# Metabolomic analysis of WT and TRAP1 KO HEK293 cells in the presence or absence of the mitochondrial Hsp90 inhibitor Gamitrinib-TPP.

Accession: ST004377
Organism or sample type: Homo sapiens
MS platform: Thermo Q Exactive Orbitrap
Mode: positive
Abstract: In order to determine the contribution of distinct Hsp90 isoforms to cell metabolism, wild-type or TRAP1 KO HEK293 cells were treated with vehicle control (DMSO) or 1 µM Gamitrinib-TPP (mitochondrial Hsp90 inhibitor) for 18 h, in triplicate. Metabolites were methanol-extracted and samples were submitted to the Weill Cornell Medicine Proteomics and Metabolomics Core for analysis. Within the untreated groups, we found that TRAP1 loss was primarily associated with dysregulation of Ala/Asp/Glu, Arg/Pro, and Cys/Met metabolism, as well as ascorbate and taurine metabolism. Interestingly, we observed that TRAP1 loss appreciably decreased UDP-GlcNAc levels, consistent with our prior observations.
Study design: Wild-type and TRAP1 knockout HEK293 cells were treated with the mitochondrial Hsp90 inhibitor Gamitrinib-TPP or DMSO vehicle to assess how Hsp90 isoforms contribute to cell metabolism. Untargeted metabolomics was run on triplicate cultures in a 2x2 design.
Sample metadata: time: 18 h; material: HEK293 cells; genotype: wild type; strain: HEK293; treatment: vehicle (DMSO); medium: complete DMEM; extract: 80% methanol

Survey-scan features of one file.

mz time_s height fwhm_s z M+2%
756.554 123 1.6e5 12 1 -
780.553 123 1.4e5 14 1 -
806.569 123 1.3e5 12 1 -
744.553 123 1.3e5 12 1 -
310.259 123 1.2e5 11 - -
455.334 123 9.0e4 10 1 -
410.348 123 8.1e4 11 1 -
175.133 123 7.6e4 12 - -
88.569 123 6.5e4 11 - -
840.568 123 6.2e4 12 1 -
744.589 123 6.0e4 14 1 -
774.599 123 5.3e4 12 1 -
451.314 123 4.9e4 9 - -
343.212 123 4.7e4 12 - -
752.557 123 4.4e4 16 - -
396.332 123 4.4e4 11 - -
441.208 123 3.6e4 9 - -
498.400 123 3.6e4 12 - -
586.453 123 3.4e4 9 - -
143.118 123 3.4e4 44 - -
415.342 123 3.2e4 9 - -
630.478 123 3.0e4 10 - -
830.567 123 2.8e4 11 - -
150.078 123 2.7e4 14 - -
526.432 123 2.6e4 12 - -
352.306 123 2.3e4 11 - -
146.165 123 2.0e4 15 - -
127.073 124 2.3e5 7 - -
375.214 124 1.6e5 12 1 -
103.075 124 1.2e5 11 - -
135.080 124 1.2e5 11 - -
794.605 124 1.1e5 11 1 -
746.605 124 9.9e4 12 1 -
772.585 124 9.7e4 16 1 -
792.590 124 8.5e4 10 - -
832.585 124 8.4e4 11 1 -
488.358 124 8.4e4 10 - -
766.536 124 8.3e4 10 1 -
768.552 124 7.7e4 16 1 -
126.077 124 7.6e4 16 - -
368.228 124 7.6e4 11 - -
488.301 124 7.2e4 11 - -
337.257 124 5.6e4 7 - -
366.321 124 5.5e4 11 - -
427.303 124 5.4e4 9 - -
454.374 124 5.2e4 11 - -
422.348 124 4.7e4 14 - -
444.332 124 4.5e4 12 - -
424.363 124 3.9e4 14 - -
794.568 124 3.7e4 9 - -
495.340 124 3.6e4 11 - -
902.575 124 3.6e4 12 - -
797.544 124 3.5e4 12 - -
135.067 124 3.4e4 36 - -
397.201 124 3.2e4 10 - -
84.057 124 3.1e4 19 - -
512.416 124 2.8e4 15 - -
84.620 124 2.5e4 6 - -
108.056 124 2.5e4 14 - -
796.582 124 2.4e4 11 - -
749.530 124 2.2e4 7 - -
176.107 124 2.2e4 12 - -
87.399 124 2.0e4 7 - -
746.568 125 2.5e5 14 1 13
338.217 125 2.3e5 11 1 -
387.193 125 2.1e5 11 1 -
324.202 125 2.0e5 11 1 -
704.522 125 1.7e5 14 1 -
718.537 125 1.3e5 14 1 -
706.538 125 1.2e5 12 1 -
404.220 125 1.2e5 11 1 -
119.085 125 1.1e5 9 - -
768.589 125 9.8e4 15 1 28
904.591 125 7.5e4 12 1 -
724.527 125 6.2e4 15 1 -
458.234 125 5.7e4 11 - -
750.542 125 5.5e4 12 - -
740.521 125 5.3e4 15 1 -
446.253 125 5.2e4 9 - -
84.508 125 5.2e4 9 - -
836.616 125 5.0e4 12 1 -
766.572 125 5.0e4 10 1 -
720.553 125 4.9e4 10 - -
460.269 125 4.8e4 11 - -
294.191 125 4.6e4 10 - -
678.507 125 4.5e4 11 - -
81.394 125 4.4e4 10 - -
716.557 125 4.3e4 10 - -
409.175 125 4.0e4 7 - -
79.990 125 3.7e4 40 - -
440.358 125 3.7e4 11 - -
474.285 125 3.6e4 11 - -
395.311 125 3.5e4 16 - -
187.097 125 3.5e4 12 - -
518.275 125 3.4e4 11 - -
295.118 125 3.2e4 12 - -
742.537 125 3.2e4 15 - -
716.523 125 3.1e4 14 - -
299.149 125 3.0e4 14 - -
692.522 125 3.0e4 11 - -
550.628 125 2.7e4 44 - -
502.280 125 2.6e4 10 - -
772.620 125 2.4e4 9 - -
266.173 125 2.3e4 48 - -
260.186 125 2.3e4 11 - -
81.505 125 1.9e4 7 - -
404.207 126 1.7e5 12 1 -
280.175 126 1.4e5 10 - -
387.180 126 1.2e5 12 1 -
754.537 126 9.6e4 15 1 -
834.600 126 5.6e4 12 - -
718.573 126 5.2e4 15 - -
352.233 126 5.1e4 11 - -
370.280 126 4.5e4 12 - -
256.191 126 4.2e4 11 - -
123.080 126 3.3e4 23 - -
627.535 126 2.6e4 10 - -
776.578 126 2.6e4 11 - -
211.144 126 2.4e4 19 - -
770.566 126 2.4e4 10 - -
132.066 126 2.4e4 127 - -
199.181 127 8.9e4 24 - -
263.149 127 5.1e4 11 - -
165.091 127 4.0e4 14 - -
152.070 127 3.4e4 11 - -
313.212 127 2.2e4 13 - -
380.337 127 2.2e4 17 - -
284.186 129 1.4e5 12 1 -
356.265 129 5.2e4 11 - -
252.159 129 3.5e4 9 - -
167.082 129 3.4e4 287 - -
213.160 129 1.7e4 301 - -
316.212 130 1.0e5 14 - -
312.238 130 6.9e4 13 - -
701.559 130 5.6e4 15 - -
762.529 130 2.7e4 20 - -
181.122 130 2.2e4 15 - -
258.243 130 2.2e4 10 - -
298.222 131 2.0e5 11 - -
703.575 131 1.6e5 18 1 12
268.212 131 4.0e4 11 - -
139.075 131 2.2e4 33 - -
244.227 132 6.1e4 14 - -
326.254 132 4.8e4 15 - -
342.249 132 4.2e4 10 - -
219.187 132 2.6e4 8 - -
675.543 132 2.5e4 14 - -
192.138 132 2.5e4 23 - -
295.211 132 2.1e4 8 - -
246.243 132 1.7e4 8 - -
202.144 132 1.7e4 9 - -
207.159 134 5.2e4 12 - -
170.129 134 4.7e4 40 - -
152.071 134 3.3e4 21 - -
309.227 134 3.0e4 13 - -
225.196 134 2.9e4 17 - -
702.564 134 2.4e4 15 - -
216.161 134 2.2e4 189 - -
790.561 134 2.2e4 13 - -
237.170 135 1.4e5 12 1 -
254.196 135 9.5e4 10 - -
251.185 135 8.2e4 15 - -
281.196 135 2.9e4 14 - -
224.186 135 2.7e4 8 - -
446.296 136 2.3e4 14 - -
238.120 136 2.1e4 9 - -
115.123 136 1.8e4 14 - -
178.036 138 3.3e4 10 - -
284.207 138 3.0e4 13 - -
379.249 138 2.5e4 10 - -
402.270 138 2.5e4 13 - -
696.438 138 2.4e4 18 - -
139.112 138 1.9e4 40 - -
150.078 138 1.8e4 9 - -
193.144 139 6.8e4 21 - -
299.162 139 5.2e4 10 - -
273.091 139 3.2e4 14 - -
716.435 139 3.0e4 17 2 -
154.123 139 2.2e4 45 - -
238.144 139 2.2e4 13 - -
490.322 139 1.9e4 12 - -
607.373 139 1.7e4 13 - -
223.154 140 7.3e4 9 - -
240.181 140 6.6e4 9 - -
652.411 140 6.4e4 16 1 -
672.409 140 4.7e4 17 2 -
648.380 140 3.7e4 14 - -
210.170 140 2.8e4 18 - -
692.406 140 2.6e4 14 - -
128.045 140 1.9e4 208 - -
122.060 140 1.8e4 125 - -
153.052 140 1.7e4 8 - -
85.040 140 1.7e4 240 - -
169.086 140 1.7e4 28 - -
738.950 140 1.6e4 14 - -
608.385 141 1.0e5 14 1 -
650.396 141 6.0e4 16 2 -
584.357 141 5.4e4 18 2 -
260.168 141 3.1e4 13 - -
168.138 141 1.9e4 12 - -
304.285 141 1.9e4 13 - -
564.359 143 1.9e5 14 1 -
179.128 143 9.7e4 9 - -
628.383 143 5.9e4 18 2 -
196.154 143 5.7e4 9 - -
694.422 143 4.2e4 17 2 -
606.871 143 3.7e4 18 - -
651.399 143 2.1e4 18 - -
258.279 143 1.8e4 20 - -
246.152 144 6.3e4 10 - -
562.344 144 4.8e4 18 2 -
179.064 144 4.4e4 13 - -
604.354 144 3.0e4 16 - -
540.331 145 4.1e4 17 2 -
738.448 145 2.0e4 21 - -
196.133 147 7.9e4 12 - -
606.370 147 6.1e4 18 - -
560.328 147 4.0e4 13 - -
134.096 147 3.7e4 9 - -
516.302 147 3.0e4 13 - -
434.339 147 2.6e4 20 - -
522.356 148 3.4e4 22 1 -
518.318 148 3.0e4 20 - -
313.162 148 2.5e4 9 - -
496.304 148 2.5e4 20 - -
308.207 149 3.6e4 12 - -
472.275 149 2.2e4 11 - -
393.209 149 1.7e4 7 - -
230.248 151 1.4e5 16 1 -
496.340 151 4.5e4 21 1 -
232.136 151 2.0e4 9 - -
160.097 151 1.8e4 30 - -
345.275 152 6.8e4 13 1 -
412.254 152 6.4e4 12 - -
371.227 152 2.6e4 12 - -
198.128 152 1.8e4 12 - -
338.217 153 5.6e4 12 - -
82.945 153 2.3e4 256 - -
349.183 153 1.7e4 11 - -
368.228 155 1.6e5 12 1 -
327.201 155 6.8e4 12 - -
494.324 155 2.1e4 21 - -
371.326 155 1.9e4 15 - -
218.121 157 1.8e4 9 - -
283.175 159 1.0e5 11 1 -
186.113 160 4.3e4 15 - -
324.202 161 1.7e5 12 1 -
272.131 161 1.2e5 11 1 -
329.157 161 3.8e4 12 - -
307.175 161 2.7e4 12 - -
240.232 163 2.0e4 19 - -
100.051 163 1.9e4 254 - -
239.149 164 2.3e5 12 1 -
343.295 164 1.4e5 16 1 -
354.212 164 4.1e4 12 - -
261.131 164 3.1e4 12 - -
114.087 164 2.4e4 38 - -
109.076 164 1.7e4 258 - -
256.175 165 2.1e5 12 1 -
100.076 165 2.1e5 21 1 -
174.149 167 3.2e4 19 - -
331.205 167 2.0e4 12 - -
114.087 168 6.1e4 11 - -
258.116 168 1.9e4 23 - -
204.105 169 6.0e4 9 - -
144.048 169 4.5e4 12 - -
96.081 169 3.0e4 13 - -
235.098 171 2.3e4 13 - -
285.131 171 2.2e4 9 - -
79.054 171 2.2e4 11 - -
121.974 171 2.0e4 233 - -
155.118 172 1.7e5 13 1 -
310.186 172 1.0e5 11 1 -
265.112 172 4.0e4 13 - -
280.175 172 3.4e4 13 - -
315.141 172 2.8e4 11 - -
212.149 173 1.1e5 11 - -
217.105 173 1.1e5 9 - -
517.331 173 2.4e4 17 - -
294.110 173 1.8e4 7 - -
293.159 173 1.8e4 11 - -
181.026 176 9.3e4 5 - -
244.035 176 7.2e4 8 - -
172.097 176 6.7e4 9 - -
203.008 176 4.1e4 9 - -
239.079 176 3.5e4 8 - -
353.048 179 2.9e4 12 - -
150.055 179 2.5e4 12 - -
182.081 179 2.3e4 11 - -
494.405 180 2.1e4 20 - -
271.115 183 5.2e4 8 - -
266.160 183 4.9e4 9 - -
249.133 183 4.9e4 9 - -
134.081 184 6.9e4 8 - -
218.139 184 4.1e4 11 - -
279.170 184 4.0e4 11 - -
244.191 185 2.0e5 5 - -
226.180 185 1.2e5 5 - -
266.172 185 8.2e4 5 - -
190.090 185 6.2e4 7 - -
450.379 185 3.0e4 15 - -
198.185 185 1.8e4 12 - -
173.078 187 2.6e5 5 - -
168.123 187 2.5e5 5 - -
225.135 187 8.6e4 8 - -
245.186 187 7.3e4 7 - -
406.352 187 5.8e4 11 1 -
169.134 187 5.7e4 8 - -
133.086 187 2.4e4 13 - -
200.128 187 1.6e4 73 - -
230.175 188 3.3e4 8 - -
288.217 188 3.3e4 5 - -
153.063 188 2.9e4 7 - -
287.233 188 2.8e4 5 - -
450.321 188 2.7e4 8 - -
111.092 188 2.1e4 67 - -
212.165 188 2.0e4 8 - -
100.112 189 7.2e4 101 - -
362.326 189 3.5e4 17 - -
125.084 189 3.4e4 9 - -
130.061 189 1.9e4 56 - -
206.139 189 1.7e4 14 - -
199.991 191 9.5e4 17 - -
241.017 191 2.6e4 17 - -
115.050 191 1.8e4 235 - -
174.938 191 1.8e4 14 - -
158.964 192 5.3e4 17 - -
79.021 195 1.7e5 4 - -
147.053 197 2.8e4 22 - -
181.108 201 3.8e4 28 - -
215.027 201 1.7e4 36 - -
120.048 205 5.7e4 25 - -
216.061 205 4.5e4 40 - -
175.034 207 1.2e5 38 1 -
191.008 209 2.3e4 38 - -
104.107 209 2.0e4 108 - -
124.053 213 2.0e4 20 - -
146.060 217 1.7e4 25 - -
161.092 223 4.0e4 29 - -
140.057 235 2.2e4 31 - -
153.052 235 2.2e4 132 - -
168.090 236 2.1e4 25 - -
203.184 237 2.4e4 55 - -
139.098 237 1.7e4 27 - -
197.103 240 2.8e4 23 - -
260.186 243 5.5e4 45 - -
126.066 245 2.1e5 25 1 -
188.092 247 1.9e4 35 - -
302.196 249 6.1e4 44 1 -
170.071 249 2.5e4 21 - -
123.941 251 2.7e4 208 - -
170.074 252 5.6e4 8 - -
134.060 253 2.5e5 8 - -
263.096 256 1.1e5 28 - -
93.045 257 1.8e4 292 - -
111.067 259 4.1e4 174 - -
135.067 259 3.8e4 26 - -
151.073 259 3.4e4 12 - -
108.056 259 2.4e4 48 - -
149.082 259 2.2e4 26 - -
139.061 259 1.9e4 147 - -
399.027 260 1.2e5 26 1 -
195.081 260 2.3e4 20 - -
440.054 260 2.1e4 21 - -
82.042 260 1.8e4 245 - -
170.089 261 9.3e4 24 - -
192.063 261 3.1e4 21 - -
193.097 261 2.6e4 20 - -
170.093 261 2.4e4 16 - -
456.986 261 2.3e4 21 - -
484.004 261 2.0e4 22 - -
214.088 262 2.0e5 22 1 -
415.001 262 3.8e4 22 - -
150.078 262 2.3e4 28 - -
283.122 264 6.8e4 24 1 -
124.076 264 6.0e4 24 - -
171.078 264 5.8e4 21 - -
213.092 264 5.6e4 21 - -
355.063 264 4.6e4 21 1 -
208.064 264 3.5e4 30 - -
153.074 265 1.4e5 22 - -
196.078 265 8.5e4 21 - -
151.061 265 5.0e4 25 - -
176.092 269 2.0e4 40 - -
199.001 272 5.2e4 8 - -
181.015 272 1.9e4 17 - -
190.053 273 2.6e4 26 - -
150.055 276 1.3e5 20 - -
161.019 278 5.1e4 24 - -
80.037 281 1.9e4 212 - -
112.062 284 1.4e5 164 - -
113.046 284 4.3e4 97 - -
85.051 284 2.0e4 11 - -
165.926 286 2.4e4 192 - -
374.171 289 1.8e4 76 - -
162.058 293 2.5e4 23 - -
134.081 296 2.9e4 20 - -
246.160 296 2.4e4 24 - -
246.183 297 3.0e4 23 - -
246.157 298 3.2e4 27 - -
